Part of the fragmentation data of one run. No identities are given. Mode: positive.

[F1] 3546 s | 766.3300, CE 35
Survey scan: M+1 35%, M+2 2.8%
276.2057 8
310.2997 2
316.2260 3
326.3290 3
327.2005 10
328.2353 4
344.3537 7
345.1807 21
346.1324 3
361.2901 3
362.1660 5
379.1919 6
404.3034 7
445.3276 3
455.2868 5
456.3775 3
473.3165 16
474.2909 24
475.3250 3
491.3200 10
492.3362 2
508.3512 4
584.3793 5
601.3501 70
602.3945 25
603.4978 3
619.3588 80
620.4012 22
637.2535 26
638.3466 7
704.3380 11
705.4587 3
730.4102 4
731.4402 6
748.3948 100
749.4440 31

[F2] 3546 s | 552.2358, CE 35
161.9495 6
179.0229 8
199.0125 1
214.2461 2
215.0676 3
227.1786 5
233.0542 5
257.1173 2
259.0816 8
261.1599 10
274.0886 7
280.2603 3
292.1848 3
302.1924 10
304.3666 1
308.2726 2
344.3134 2
359.1982 2
372.3134 4
373.4287 3
387.2057 19
388.2709 1
390.1932 19
405.3290 29
412.4103 1
422.8997 4
431.3184 1
459.3786 15
477.2609 4
478.7516 2
487.7678 3
488.3678 2
490.2549 4
506.3198 3
516.1926 5
534.2932 100

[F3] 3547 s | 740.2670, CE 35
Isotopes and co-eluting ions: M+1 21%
397.1960 1
399.2578 4
414.7467 1
415.3547 3
425.1525 1
432.1208 1
433.2685 7
435.4557 2
437.3337 3
447.2400 2
465.0246 1
482.3423 3
489.7380 2
490.3539 2
495.2856 2
508.1468 7
517.6692 2
518.4059 12
547.7033 1
554.2852 1
557.2823 8
564.6528 2
565.3666 3
566.2040 4
570.2720 2
575.3322 15
577.3665 2
593.2834 63
610.7095 13
611.4631 45
647.2971 7
664.8376 3
665.4633 25
704.2957 2
722.3775 100
731.5917 1

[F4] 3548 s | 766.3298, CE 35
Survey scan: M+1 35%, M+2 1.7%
258.2364 2
276.2488 6
310.1897 3
316.2705 3
327.2278 6
328.1258 4
344.3489 5
345.1972 18
361.2740 2
362.1912 5
379.1798 8
404.3176 5
427.2863 2
445.3031 2
455.3725 5
473.3907 13
474.3194 22
475.3710 2
491.3492 9
508.2998 3
574.4760 2
584.3630 4
601.3699 65
602.3840 19
603.4921 2
619.3758 78
620.3218 13
637.2780 22
638.3050 3
686.4941 2
704.4703 11
705.5428 2
730.3964 5
731.4113 3
748.3882 100
749.3798 19

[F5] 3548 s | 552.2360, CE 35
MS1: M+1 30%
161.9523 5
179.0216 11
215.0004 3
227.1676 4
233.1314 5
257.0923 1
259.1712 12
261.1392 10
274.0751 7
280.3079 3
284.2594 1
290.2856 1
292.0642 3
302.2270 10
304.2665 2
308.1902 1
330.3824 1
344.3156 2
356.3359 2
359.1973 3
372.2872 3
373.3434 3
387.2894 21
388.2285 2
390.2872 19
405.2740 27
423.2194 5
459.3249 18
477.3270 2
478.9490 2
488.0437 4
490.3016 5
506.3363 5
516.2739 4
534.2783 100
543.3788 1

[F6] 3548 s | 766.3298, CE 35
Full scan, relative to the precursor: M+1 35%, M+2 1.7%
276.1603 6
277.1949 3
327.2390 5
328.1603 4
344.3193 5
345.2329 14
346.2053 10
362.3136 3
363.2491 3
379.2116 5
380.2247 3
404.3196 3
405.4106 3
456.2858 4
457.2798 2
473.4963 7
474.3816 20
475.3564 12
491.4200 4
492.3839 6
585.4567 3
601.4863 13
602.4764 54
603.4221 17
619.5375 16
620.4312 62
621.4689 12
637.3200 4
638.2853 16
639.3165 3
687.5071 2
705.5317 10
731.5316 6
732.4233 5
749.4000 100
750.4323 19

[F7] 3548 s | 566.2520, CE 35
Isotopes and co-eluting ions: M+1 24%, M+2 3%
162.1315 1
179.0206 7
259.1207 1
274.0662 9
275.1159 1
308.1644 2
334.1057 2
388.4163 1
401.3126 1
402.2181 3
403.2119 1
419.2979 100
420.2870 32
437.1160 22
438.2047 5
473.2460 1
491.2534 8
492.3333 2
548.3050 10
549.2795 4

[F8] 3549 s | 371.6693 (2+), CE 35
129.9639 24
153.0709 5
255.5009 2
287.7725 2
298.8076 14
307.1526 22
307.8313 4
318.1714 4
324.2376 2
325.3781 2
334.3006 35
339.5010 3
340.3233 15
343.3478 1
347.3776 4
353.1582 7
354.3028 5
355.8300 100
363.1170 29
363.8169 7
379.2607 5
435.2437 2
454.3570 1
461.2276 13
462.3973 2
510.2761 3
511.2615 1
558.3441 2
563.3367 2
572.3907 3
581.2764 9
582.3486 3
590.2305 7
613.3707 45
614.4230 10
667.4038 3

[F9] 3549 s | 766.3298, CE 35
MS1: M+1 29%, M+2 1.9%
276.2779 5
277.2506 3
327.2809 6
328.2349 6
344.2358 3
345.2375 19
346.1997 10
362.2096 3
363.3193 3
379.1744 6
380.2754 4
404.3282 3
405.3487 4
456.3539 4
473.3298 6
474.4073 24
475.2922 12
491.5153 4
492.3268 5
585.5021 3
601.6077 19
602.4604 55
603.3981 17
619.4773 16
620.4294 62
621.3655 15
637.4279 4
638.2757 18
639.2889 4
687.5383 3
705.5776 10
706.5386 3
731.3685 5
732.4470 5
749.4119 100
750.4023 24

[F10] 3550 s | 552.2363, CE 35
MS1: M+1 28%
162.0183 3
167.1233 1
179.0750 7
215.1129 3
227.0901 4
228.1247 1
233.1008 4
259.0854 10
261.2141 9
274.0970 6
280.3178 2
284.2237 1
292.1803 1
302.2378 10
304.2472 2
330.4094 1
344.1826 2
348.2789 1
356.2678 2
359.4427 1
372.3463 3
373.3232 2
387.2166 20
388.3427 2
390.2453 19
405.2831 29
423.0585 5
459.2639 16
477.1891 5
478.7047 2
487.7470 2
488.3720 3
490.4990 4
506.2396 4
516.3556 4
534.2866 100

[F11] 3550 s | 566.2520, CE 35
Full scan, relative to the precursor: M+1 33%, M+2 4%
162.0811 1
179.0667 7
259.0867 2
274.1244 11
275.1451 2
308.1426 3
309.1954 1
316.3065 1
334.1163 2
401.2973 1
402.2267 3
403.3361 1
404.3353 1
419.2907 100
420.2873 37
422.1635 2
437.1106 23
438.1412 5
491.2820 7
492.3086 3
548.2715 6
549.3716 5

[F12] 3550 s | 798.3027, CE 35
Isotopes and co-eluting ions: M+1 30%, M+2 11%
273.2396 1
275.2610 3
307.9373 1
343.0892 3
350.0864 1
359.1869 1
377.2230 5
453.3363 4
477.1290 1
488.2328 2
506.2866 3
523.4326 1
525.3535 1
548.3983 3
566.4226 4
576.3871 12
577.4018 3
582.4837 2
592.5936 2
593.4183 3
594.3229 16
623.5731 2
633.4460 3
634.5648 1
649.7958 3
651.3126 92
652.3408 2
667.2629 3
668.3365 16
669.3425 83
705.4181 5
722.3224 4
723.3513 11
736.4738 3
762.4812 4
780.3306 100

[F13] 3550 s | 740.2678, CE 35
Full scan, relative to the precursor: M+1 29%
315.1477 1
399.1718 2
415.2163 4
425.1449 2
433.3632 9
435.2380 3
436.9048 1
443.2429 2
447.3959 1
459.0022 2
465.3959 3
482.0851 4
490.1680 3
491.2137 3
508.2530 4
510.4479 2
518.2925 13
521.2722 1
543.3384 1
557.4009 7
563.7086 1
565.2343 5
566.3824 9
570.3479 3
575.3912 13
592.3133 3
593.3129 70
610.6531 11
611.4504 50
647.3320 9
664.8204 2
665.4395 28
677.4789 2
704.3248 3
722.3029 100
726.3383 2

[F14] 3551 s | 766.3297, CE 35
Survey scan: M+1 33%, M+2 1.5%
276.0508 6
277.1389 3
310.1578 2
318.2808 2
327.1953 5
328.1703 5
345.2548 16
346.2120 9
362.2544 3
363.2188 2
379.2125 5
380.2906 3
404.3445 2
405.4193 3
456.3715 4
473.5626 7
474.3516 19
475.2980 12
491.4249 3
492.3491 5
584.3864 2
585.4699 3
601.3727 12
602.4412 58
603.4193 14
619.5059 15
620.4459 62
621.4223 10
637.4786 5
638.3135 17
639.3536 3
705.5130 11
731.4073 3
732.4809 3
749.4244 100
750.4300 16

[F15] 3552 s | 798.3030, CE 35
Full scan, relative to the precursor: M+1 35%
275.2784 2
343.3015 2
350.2610 1
377.1242 5
453.3477 5
491.2692 1
506.1607 4
507.2119 1
523.6175 2
547.3285 2
548.2224 4
566.3521 2
575.5948 2
576.3699 14
582.3713 2
592.2769 1
593.4811 7
594.4183 15
623.5271 3
633.3927 4
634.3915 2
651.2906 100
652.4417 2
660.4429 1
667.4391 5
668.5455 20
669.4599 96
695.6074 2
705.5035 6
722.3538 3
723.3282 11
736.4531 2
758.9241 2
762.4169 4
779.4918 4
780.5153 100

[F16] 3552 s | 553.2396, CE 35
162.0885 4
179.0113 10
214.9467 5
227.1853 6
233.0464 8
259.1088 13
260.1035 5
261.1757 9
262.1628 5
274.1468 10
280.3041 3
302.2073 10
303.1249 7
304.2891 4
372.2575 5
387.1858 21
388.3018 13
390.2729 21
391.3140 11
405.2623 30
406.2892 15
423.1517 6
459.2662 14
460.3338 8
477.2935 4
478.4645 4
479.3503 3
488.2549 9
489.4077 3
490.3878 5
506.3246 4
507.3267 3
516.3775 3
517.3576 3
534.2922 100
535.3214 57

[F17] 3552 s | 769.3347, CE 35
276.1434 5
318.3026 4
327.2644 5
328.1649 5
329.1567 2
345.1906 15
346.2073 7
347.1664 5
362.3500 2
364.3135 2
381.2180 4
406.3544 3
457.2789 5
474.3246 12
475.3027 16
476.3984 8
492.5058 4
493.3676 6
586.3492 4
601.3945 6
602.4235 10
603.4025 53
604.3609 15
619.3579 7
620.5479 15
621.4319 62
622.4313 11
638.4375 4
639.2815 19
640.3130 3
706.4996 11
732.3422 4
733.5036 3
748.4255 2
750.4116 100
751.4085 21

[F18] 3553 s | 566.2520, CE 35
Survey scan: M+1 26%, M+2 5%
179.0982 6
271.1039 5
272.1383 2
274.2353 7
308.1475 3
334.1525 2
402.3555 2
419.2553 100
422.1626 1
433.2422 2
436.3649 4
437.2706 14
473.3521 1
490.4553 1
491.2970 6
547.4735 2
548.3251 11

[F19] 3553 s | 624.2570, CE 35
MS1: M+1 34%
178.9458 2
199.2241 3
257.2115 3
270.1551 2
273.1696 8
274.2004 27
288.3187 3
291.2067 8
292.1165 3
308.1099 5
314.2617 14
342.1828 4
389.3969 17
392.1307 5
399.4042 3
400.3872 3
402.2502 21
417.3214 90
435.2306 13
454.4176 3
459.1765 6
471.3743 6
477.2255 51
489.2982 5
495.1396 31
502.3359 4
518.2336 5
523.1163 2
528.1981 3
531.3885 2
546.3027 100
549.2819 18
564.2939 37
579.5644 3
588.4685 5
606.2574 48

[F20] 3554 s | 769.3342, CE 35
276.1777 6
318.2006 4
327.2186 5
328.2401 4
345.0603 15
346.1526 9
347.3198 4
362.2570 3
380.3104 3
381.2579 5
404.3347 3
406.3575 4
457.3929 4
474.3622 14
475.3217 17
476.2745 8
492.4357 4
493.3611 5
586.4479 3
601.3604 5
602.4947 14
603.4037 54
604.4214 17
619.4094 6
620.3336 14
621.3910 75
622.4979 13
638.2392 4
639.2900 21
640.3270 4
706.5267 11
707.5658 3
732.4536 6
733.3986 3
750.4072 100
751.4205 21

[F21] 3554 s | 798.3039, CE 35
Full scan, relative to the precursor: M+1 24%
275.1573 4
301.7369 2
343.0797 3
359.4230 2
377.2202 5
402.0618 2
452.3762 1
453.2654 3
489.3793 2
491.3418 2
506.2521 3
523.3966 1
547.4922 2
559.2965 1
565.5168 1
566.4223 4
575.4396 3
576.3851 10
577.2936 2
582.4462 4
593.2221 6
594.2039 18
606.0643 1
615.2386 2
633.3821 6
651.2792 100
652.2194 3
667.4961 7
668.3375 28
669.3496 100
705.4607 6
722.4308 6
723.2977 15
736.3662 2
762.3663 5
780.2950 95

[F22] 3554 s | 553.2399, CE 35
161.9397 4
179.0282 10
215.0854 3
227.2115 3
233.0382 5
259.1685 8
260.1169 3
261.1390 9
262.2559 4
274.2439 8
280.1871 3
302.2493 13
303.2343 4
304.3462 3
372.2532 6
373.3343 6
374.2775 6
387.2316 21
388.3663 13
390.3261 18
391.3257 9
405.2640 25
406.3751 12
423.3601 5
459.3463 15
460.3439 8
477.2994 4
478.5352 4
488.3942 7
490.4412 4
491.4477 3
506.2997 6
516.4701 3
534.3087 100
535.2949 59
543.6852 6

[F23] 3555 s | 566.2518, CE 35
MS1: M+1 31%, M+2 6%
179.0061 6
259.2605 1
271.1435 4
272.1497 2
274.1453 7
308.1898 2
334.2664 2
388.3701 1
401.3109 1
402.2106 4
418.1552 2
419.2524 100
422.2638 1
433.1961 1
434.1648 2
436.4483 5
437.2098 14
473.3731 2
490.5287 2
491.3950 8
547.3897 3
548.3465 13

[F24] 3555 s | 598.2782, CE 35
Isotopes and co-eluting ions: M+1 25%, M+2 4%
215.0828 1
241.2065 3
273.2724 5
274.1344 3
290.3293 2
291.2357 4
308.1543 1
316.3746 1
323.2917 3
325.3162 1
339.2379 2
348.2433 6
365.4348 1
366.1714 1
367.3240 1
393.0138 2
402.3343 4
419.3063 15
420.3608 1
433.3726 2
437.3455 2
450.2301 2
451.3060 74
460.1505 1
468.3164 2
469.3074 14
473.3522 2
487.4246 1
505.3722 10
523.4020 6
530.3495 2
548.3128 14
562.3514 7
565.5098 3
566.3870 5
580.2835 100

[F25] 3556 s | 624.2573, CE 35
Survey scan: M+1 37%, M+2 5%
273.2526 7
274.2218 24
286.2181 3
291.2408 8
296.1135 2
308.2314 3
314.1726 18
316.2473 3
342.2422 5
368.2468 4
371.3555 3
375.2150 2
384.3118 3
389.2911 13
392.2684 5
399.4152 4
402.2588 26
417.3525 86
425.3030 3
435.2424 7
443.2729 3
459.2427 7
471.3370 6
477.2838 49
495.0791 32
502.4266 7
518.4239 4
528.3439 4
546.3152 100
549.3600 16
564.3312 42
579.2376 3
588.3555 5
605.5699 9
606.3232 39
607.3248 4

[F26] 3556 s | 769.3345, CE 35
276.1411 3
327.2442 5
328.1871 5
329.1772 3
344.3064 3
345.2550 14
346.2264 8
347.2025 4
381.1601 4
404.3018 3
406.3326 3
457.4072 3
473.5099 2
474.4104 15
475.3453 13
476.3020 9
492.3440 3
493.3605 5
585.3609 3
586.3415 3
601.4544 5
602.5118 15
603.4261 44
604.4029 17
619.4445 5
620.5490 17
621.4379 59
622.4073 16
638.3233 4
639.3487 18
640.4142 4
706.5608 10
732.4426 6
733.3808 3
750.3988 100
751.4602 25

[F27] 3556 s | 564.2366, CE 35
179.0851 2
241.1136 4
255.0569 7
257.2208 12
267.1337 3
273.3134 2
274.1556 3
277.1407 2
289.1721 5
291.1187 3
292.0760 2
309.1169 5
314.1751 2
326.2166 2
332.3370 2
334.1846 1
370.2402 2
384.2719 6
385.3211 2
386.2849 11
396.2654 2
399.3442 5
417.3558 25
435.1945 100
443.3602 2
445.2637 3
461.1697 4
471.2382 6
489.2424 34
504.3879 4
518.3528 2
520.3176 5
528.2338 2
546.2628 66
547.3900 14
555.0368 2

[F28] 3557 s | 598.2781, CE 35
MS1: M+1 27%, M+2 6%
241.2194 3
273.1870 4
274.1788 5
290.2025 2
291.2794 3
307.3760 1
316.2471 2
323.2758 2
327.2852 1
339.3284 2
348.1454 5
365.4155 1
366.2197 2
367.3126 2
393.4152 1
401.2545 3
402.3811 4
407.3585 1
419.2155 14
433.2541 3
437.3582 2
451.3711 72
468.7404 2
469.3934 13
473.3889 1
487.2882 1
505.2911 11
523.4728 4
530.4183 2
548.2800 14
562.4244 8
565.3381 1
566.2547 5
580.2601 100

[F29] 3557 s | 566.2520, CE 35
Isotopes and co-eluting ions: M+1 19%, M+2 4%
161.9819 1
179.0616 5
259.3094 2
271.0901 5
272.0920 3
274.1859 8
308.0298 2
334.2284 2
388.2032 2
402.2471 2
404.3757 1
419.2590 100
420.2296 1
422.2307 2
433.1752 1
434.1131 2
435.3005 1
436.4987 5
437.2676 15
473.2385 1
490.2258 2
491.2620 9
547.5262 3
548.3041 15

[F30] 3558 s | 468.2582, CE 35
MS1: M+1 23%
161.0353 1
189.0927 1
217.2203 5
262.2054 1
272.2459 1
289.7025 1
290.3082 19
300.2218 10
318.2736 27
328.0886 2
367.2580 12
432.4590 2
450.3008 100

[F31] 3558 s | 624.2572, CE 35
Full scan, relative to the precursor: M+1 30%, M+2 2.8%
228.1492 3
244.2313 3
257.1418 4
273.2636 8
274.1530 19
288.1192 3
291.1682 7
292.3166 3
314.2405 12
316.1913 5
332.1992 3
342.3425 3
368.3146 4
384.1740 3
389.2402 17
392.0991 6
399.2743 5
402.2611 17
417.3621 86
425.4064 4
434.1716 4
435.2745 7
459.1996 7
471.4412 6
477.2744 54
489.2683 3
495.0768 31
502.5515 5
518.2545 7
528.3835 3
546.3105 100
549.4313 19
564.3467 40
588.4476 6
605.6517 11
606.3608 27

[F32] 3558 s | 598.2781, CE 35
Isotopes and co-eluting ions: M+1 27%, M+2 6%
241.2048 3
273.1743 4
274.1240 6
291.2243 3
316.2767 2
323.3548 2
325.3015 1
327.2747 1
339.1928 2
348.2989 5
349.2734 1
366.2432 3
367.2728 1
402.3643 2
403.4659 1
419.2709 11
420.2915 4
433.4031 2
437.2679 3
451.3113 65
452.2874 17
469.2701 15
470.2610 4
491.4379 1
505.2617 9
506.3101 4
523.2778 6
530.3494 2
548.3599 10
549.3759 4
562.3458 5
563.3470 3
566.2359 5
567.2797 1
580.2979 100
581.4125 25

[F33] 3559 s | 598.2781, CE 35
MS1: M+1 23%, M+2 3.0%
215.0200 1
241.2647 3
273.2418 6
274.1568 4
290.2037 2
291.2120 3
307.2240 1
308.1435 2
316.2354 1
323.3627 2
327.4070 1
339.2208 2
348.2197 7
365.2559 2
366.2787 3
367.3234 2
393.2502 2
401.2482 2
402.3213 3
407.2117 1
419.2707 17
433.1265 3
437.2034 3
451.3036 79
468.7852 3
469.4213 14
473.2465 3
476.3179 1
505.3041 10
523.4312 7
530.3808 2
548.3508 15
562.3099 8
566.1313 5
579.6306 7
580.2997 100

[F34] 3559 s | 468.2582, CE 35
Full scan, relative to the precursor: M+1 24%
161.0184 1
189.1317 1
207.2389 1
217.1868 3
262.2202 2
272.2608 2
290.1574 19
300.2015 9
318.2076 26
328.2179 1
367.1957 11
432.4477 2
436.2537 1
450.2486 100

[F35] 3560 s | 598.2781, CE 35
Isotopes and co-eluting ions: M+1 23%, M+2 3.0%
241.1256 4
273.2227 4
274.0794 5
290.1688 2
291.2523 3
316.2437 2
323.2819 2
339.2631 1
348.2345 5
349.1503 2
366.1968 2
367.2477 2
401.3833 2
402.3014 3
419.2793 13
420.3831 4
433.3692 2
437.2722 3
451.3311 61
452.3259 16
469.2242 16
470.3770 3
473.3273 2
505.3104 7
506.3246 2
523.3339 5
530.1343 1
536.4001 1
548.2699 12
549.3799 3
562.3286 5
563.4264 3
566.2396 5
567.3736 1
580.2938 100
581.3642 30

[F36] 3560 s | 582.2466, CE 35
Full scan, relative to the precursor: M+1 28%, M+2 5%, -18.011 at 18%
177.0373 10
179.1237 3
199.1454 2
214.9843 2
257.1362 2
274.0628 10
275.1849 12
276.1661 2
288.1270 9
299.2788 8
306.1032 57
307.1383 7
308.2306 8
309.1789 4
324.0692 55
325.0889 5
350.3235 5
360.2689 2
404.3802 2
417.2861 4
435.2736 100
436.2766 32
443.2065 2
453.2202 54
454.2201 12
466.4978 2
489.2601 2
507.3300 19
508.4049 7
520.3903 4
538.3351 24
539.4182 11
546.2505 2
550.3615 2
564.3434 69
565.3173 24

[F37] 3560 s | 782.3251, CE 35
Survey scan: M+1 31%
256.2408 3
268.2242 3
286.1181 5
292.3377 2
303.1455 2
316.0405 3
318.3300 3
320.1648 6
343.1750 15
344.2397 3
361.1875 28
377.2606 7
395.2500 5
404.4305 6
415.1595 3
447.3082 3
455.3282 4
473.4105 16
490.2187 20
491.4032 8
506.3707 4
524.4218 5
542.3939 5
578.3943 4
599.1511 5
602.5015 3
617.4480 55
634.7932 5
635.4421 74
653.3342 40
689.2899 3
707.3488 3
708.6383 3
720.4893 19
746.5002 5
764.3495 100

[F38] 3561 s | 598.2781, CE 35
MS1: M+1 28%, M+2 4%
241.2328 2
274.1598 3
290.1417 1
291.2933 2
316.2505 1
323.2642 3
327.2944 2
339.2426 1
348.2733 5
349.3286 2
366.3141 3
367.3003 2
401.3687 2
402.3221 3
407.1368 1
419.2831 12
420.2531 4
433.4456 2
437.3209 3
451.3304 62
452.3906 15
469.2536 14
470.4027 3
503.1321 1
505.2852 8
506.4035 3
523.2792 6
524.3926 1
530.2931 2
548.3325 10
549.3647 2
562.4450 6
566.2018 5
567.3860 1
580.2978 100
581.3100 22

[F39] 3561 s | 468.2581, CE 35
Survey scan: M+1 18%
161.0497 1
189.1774 1
207.1653 1
217.1507 4
262.2070 1
272.0949 1
290.1658 19
300.3264 11
318.1630 24
328.1708 1
367.1272 12
421.3414 1
432.3177 1
450.2866 100

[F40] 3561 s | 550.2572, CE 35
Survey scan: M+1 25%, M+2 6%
372.2959 100
475.3840 1
493.3195 1

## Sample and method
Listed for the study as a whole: Petroselinum crispum, blank sample
Acquired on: LTQ-FT (Thermo Fisher Scientific)
Sample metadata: cultivar: Paramount; tissue: root; treatment: cultivation shelf grown
Data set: LC-MS analysis of parsley
Accession: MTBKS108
